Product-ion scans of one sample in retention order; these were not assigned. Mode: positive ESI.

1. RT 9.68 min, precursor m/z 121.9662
#1 121.966[999]
#2 122.098[762]
#3 122.073[390]
#4 121.084[124]

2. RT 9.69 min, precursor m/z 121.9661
#1 121.964[999]
#2 83.058[46]

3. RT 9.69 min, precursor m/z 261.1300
#1 261.133[999]
#2 219.123[47]
#3 111.077[45]
#4 216.099[42]
#5 90.978[39]
#6 201.039[33]

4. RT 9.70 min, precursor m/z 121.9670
#1 121.968[999]
#2 83.058[136]
#3 82.054[100]
#4 107.062[100]
#5 93.070[91]
#6 100.949[91]

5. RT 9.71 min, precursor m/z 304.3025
#1 304.304[999]
#2 212.240[471]
#3 155.963[159]
#4 168.034[159]
#5 216.131[144]
#6 91.052[130]
#7 171.007[130]
#8 302.036[120]
#9 149.020[115]
#10 203.119[110]
#11 91.919[106]
#12 255.123[106]
#13 301.320[96]
#14 276.099[91]
#15 190.020[86]

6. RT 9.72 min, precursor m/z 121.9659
#1 121.966[999]
#2 82.065[101]

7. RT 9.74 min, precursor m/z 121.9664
#1 121.965[999]
#2 82.061[82]
#3 105.068[72]

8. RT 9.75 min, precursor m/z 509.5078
#1 509.503[999]
#2 282.279[685]
#3 254.246[424]
#4 283.284[205]
#5 507.313[205]
#6 299.314[188]
#7 272.284[168]
#8 271.284[163]
#9 253.257[143]
#10 423.121[138]
#11 243.240[87]
#12 371.243[84]
#13 224.104[81]
#14 448.281[81]
#15 472.990[79]
#16 309.966[76]
#17 439.136[73]
#18 491.239[73]
#19 309.338[70]
#20 383.275[70]
#21 162.999[67]
#22 467.001[67]
#23 133.079[65]
#24 137.095[65]
#25 255.251[65]
#26 225.235[62]
#27 282.243[62]
#28 507.553[62]
#29 333.893[59]
#30 152.007[53]
#31 327.329[53]
#32 507.439[53]
#33 297.723[51]
#34 310.837[51]
#35 507.067[51]
#36 475.095[48]

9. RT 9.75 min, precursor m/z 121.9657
#1 121.966[999]
#2 82.063[203]
#3 95.060[125]
#4 83.060[81]
#5 82.931[75]

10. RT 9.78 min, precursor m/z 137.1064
#1 137.110[999]
#2 119.063[262]
#3 124.077[156]
#4 109.076[142]

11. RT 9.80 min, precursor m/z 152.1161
#1 152.116[999]
#2 83.060[216]
#3 79.055[171]
#4 112.010[164]

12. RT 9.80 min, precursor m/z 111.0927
#1 111.092[999]
#2 109.065[99]
#3 106.016[72]
#4 83.061[61]
#5 95.051[56]

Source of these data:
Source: Homo sapiens
Instrument: maXis
Study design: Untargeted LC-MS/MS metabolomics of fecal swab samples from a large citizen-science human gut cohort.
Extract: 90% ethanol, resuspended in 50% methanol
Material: feces
Clinical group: unhealthy (not otherwise specified)
Project: AmericanGut3K dataset
Accession: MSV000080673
